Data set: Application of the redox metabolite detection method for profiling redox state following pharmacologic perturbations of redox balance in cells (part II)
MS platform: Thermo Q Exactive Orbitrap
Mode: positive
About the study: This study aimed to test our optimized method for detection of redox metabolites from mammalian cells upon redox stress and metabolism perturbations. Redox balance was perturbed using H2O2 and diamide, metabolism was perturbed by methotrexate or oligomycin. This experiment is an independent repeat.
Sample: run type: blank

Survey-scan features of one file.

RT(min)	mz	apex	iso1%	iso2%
9.20	582.272	4.2e4	-	-
9.20	230.916	3.4e4	-	-
9.20	128.107	3.1e4	-	-
9.20	235.080	3.0e4	-	-
9.20	158.081	2.7e4	-	-
9.20	289.248	2.3e4	-	-
9.24	332.998	2.8e4	-	-
9.24	193.094	2.7e4	-	-
9.24	162.099	1.9e4	-	-
9.28	663.451	4.1e4	-	-
9.28	208.934	3.3e4	-	-
9.28	157.170	3.0e4	-	-
9.28	139.075	2.8e4	-	-
9.28	156.102	2.8e4	-	-
9.28	126.091	2.8e4	-	-
9.31	100.076	4.1e4	-	-
9.31	142.086	3.8e4	-	-
9.31	91.054	3.3e4	-	-
9.31	156.138	3.1e4	-	-
9.31	403.304	3.1e4	-	-
9.31	174.992	3.1e4	-	-
9.31	186.149	2.8e4	-	-
9.31	153.127	2.8e4	-	-
9.31	157.097	1.9e4	-	-
9.35	233.174	3.2e4	-	-
9.35	109.101	2.9e4	-	-
9.35	204.226	2.8e4	-	-
9.35	144.065	2.4e4	-	-
9.35	272.258	2.3e4	-	-
9.38	198.112	4.2e4	-	-
9.38	113.059	4.0e4	-	-
9.38	183.138	3.7e4	-	-
9.38	708.510	3.4e4	-	-
9.38	432.237	3.3e4	-	-
9.38	217.107	3.1e4	-	-
9.38	612.180	3.0e4	-	-
9.38	206.066	3.0e4	-	-
9.38	135.080	2.9e4	-	-
9.38	226.097	2.9e4	-	-
9.38	178.035	2.7e4	-	-
9.38	680.477	2.0e4	-	-
9.42	445.119	2.5e4	-	-
9.42	358.200	2.3e4	-	-
9.46	181.122	2.9e4	-	-
9.46	341.269	2.3e4	-	-
9.49	212.086	3.9e4	-	-
9.49	156.138	3.2e4	-	-
9.49	214.180	3.0e4	-	-
9.49	198.149	2.9e4	-	-
9.49	236.112	2.8e4	-	-
9.53	117.091	4.0e4	-	-
9.53	84.011	3.2e4	-	-
9.53	126.055	3.1e4	-	-
9.53	207.017	2.8e4	-	-
9.53	358.294	2.8e4	-	-
9.53	186.149	2.5e4	-	-
9.57	365.206	4.1e4	-	-
9.57	285.181	3.7e4	-	-
9.57	283.174	3.4e4	-	-
9.57	100.039	3.3e4	-	-
9.57	190.050	3.2e4	-	-
9.57	212.143	2.8e4	-	-
9.57	146.081	2.5e4	-	-
9.57	73.065	2.3e4	-	-
9.57	429.278	2.1e4	-	-
9.57	136.112	1.9e4	-	-
9.60	170.117	3.6e4	-	-
9.60	191.128	3.1e4	-	-
9.60	166.064	3.1e4	-	-
9.60	204.226	3.0e4	-	-
9.60	471.104	3.0e4	-	-
9.60	432.387	2.9e4	-	-
9.60	183.160	2.8e4	-	-
9.60	117.959	2.5e4	-	-
9.60	358.200	2.4e4	-	-
9.60	252.122	2.3e4	-	-
9.64	292.003	3.4e4	-	-
9.64	271.056	3.1e4	-	-
9.64	291.068	2.7e4	-	-
9.64	194.154	2.4e4	-	-
9.68	582.271	3.6e4	-	-
9.68	226.137	3.5e4	-	-
9.68	130.933	3.5e4	-	-
9.68	324.216	3.4e4	-	-
9.68	112.087	3.3e4	-	-
9.68	143.039	3.3e4	-	-
9.68	262.143	3.0e4	-	-
9.68	212.212	2.6e4	-	-
9.68	202.122	2.6e4	-	-
9.68	111.091	2.6e4	-	-
9.71	415.041	3.8e4	-	-
9.71	141.138	3.5e4	-	-
9.71	215.094	3.3e4	-	-
9.71	228.122	3.2e4	-	-
9.71	157.170	3.2e4	-	-
9.71	213.159	3.1e4	-	-
9.71	336.104	3.1e4	-	-
9.71	143.154	3.1e4	-	-
9.71	209.164	2.7e4	-	-
9.71	156.102	2.2e4	-	-
9.75	207.174	4.4e4	-	-
9.75	277.179	3.9e4	-	-
9.75	113.115	3.8e4	-	-
9.75	193.158	3.4e4	-	-
9.75	135.080	3.1e4	-	-
9.75	195.138	3.0e4	-	-
9.75	158.081	3.0e4	-	-
9.75	360.361	2.9e4	-	-
9.75	358.294	2.2e4	-	-
9.78	212.164	3.7e4	-	-
9.78	180.102	3.1e4	-	-
9.78	290.034	2.8e4	-	-
9.78	166.975	2.6e4	-	-
9.78	186.196	2.5e4	-	-
9.78	332.184	2.4e4	-	-
9.78	111.117	2.0e4	-	-
9.82	464.143	3.8e4	-	-
9.82	252.144	2.8e4	-	-
9.82	127.075	2.7e4	-	-
9.82	73.065	2.5e4	-	-
9.86	261.242	3.8e4	-	-
9.86	148.172	3.7e4	-	-
9.86	140.082	3.3e4	-	-
9.86	157.122	3.2e4	-	-
9.86	156.138	2.7e4	-	-
9.86	332.998	2.4e4	-	-
9.86	220.990	2.3e4	-	-
9.86	102.091	2.2e4	-	-
9.89	103.955	4.0e4	-	-
9.89	186.145	3.8e4	-	-
9.89	374.856	3.4e4	-	-
9.89	222.952	3.3e4	-	-
9.89	195.087	2.8e4	-	-
9.89	403.304	2.7e4	-	-
9.89	360.361	2.7e4	-	-
9.93	204.087	3.7e4	-	-
9.93	155.118	3.5e4	-	-
9.93	471.104	3.2e4	-	-
9.93	141.138	3.1e4	-	-
9.93	166.064	3.1e4	-	-
9.93	324.216	3.1e4	-	-
9.93	685.200	3.1e4	-	-
9.93	229.235	2.3e4	-	-
9.93	246.931	2.2e4	-	-
9.93	198.149	2.2e4	-	-
9.97	221.023	4.1e4	-	-
9.97	218.955	3.9e4	-	-
9.97	74.060	3.2e4	-	-
9.97	758.218	3.1e4	-	-
9.97	272.258	3.0e4	-	-
9.97	228.122	2.9e4	-	-
9.97	183.028	2.9e4	-	-
9.97	211.107	2.9e4	-	-
9.97	160.181	2.7e4	-	-
9.97	186.149	2.4e4	-	-
9.97	182.031	2.2e4	-	-
9.97	198.185	2.1e4	-	-
9.97	221.986	2.0e4	-	-
10.00	174.992	3.6e4	-	-
10.00	100.039	3.4e4	-	-
10.00	336.325	3.3e4	-	-
10.00	357.282	3.2e4	-	-
10.00	183.138	3.0e4	-	-
10.00	708.509	3.0e4	-	-
10.00	280.104	2.9e4	-	-
10.00	283.174	2.8e4	-	-
10.00	224.164	2.4e4	-	-
10.00	492.403	2.3e4	-	-
10.00	132.065	2.0e4	-	-
10.04	344.227	4.2e4	-	-
10.04	550.217	3.7e4	-	-
10.04	89.060	3.4e4	-	-
10.04	215.157	2.8e4	-	-
10.04	236.112	2.7e4	-	-
10.04	297.241	2.7e4	-	-
10.04	302.868	2.6e4	-	-
10.04	166.046	2.5e4	-	-
10.04	146.212	2.1e4	-	-
10.08	265.179	4.1e4	-	-
10.08	235.080	2.4e4	-	-
10.08	169.086	2.3e4	-	-
10.11	213.159	3.5e4	-	-
10.11	155.118	3.1e4	-	-
10.11	214.983	2.5e4	-	-
10.11	460.268	2.4e4	-	-
10.15	194.140	3.3e4	-	-
10.15	214.180	3.2e4	-	-
10.15	112.087	2.9e4	-	-
10.15	285.182	2.7e4	-	-
10.15	229.199	2.7e4	-	-
10.15	526.430	2.2e4	-	-
10.19	318.901	4.2e4	-	-
10.19	83.060	3.5e4	-	-
10.19	304.936	3.0e4	-	-
10.19	141.138	3.0e4	-	-
10.19	233.174	2.4e4	-	-
10.19	131.085	2.4e4	-	-
10.19	185.153	2.4e4	-	-
10.19	229.235	2.0e4	-	-
10.22	415.041	3.0e4	-	-
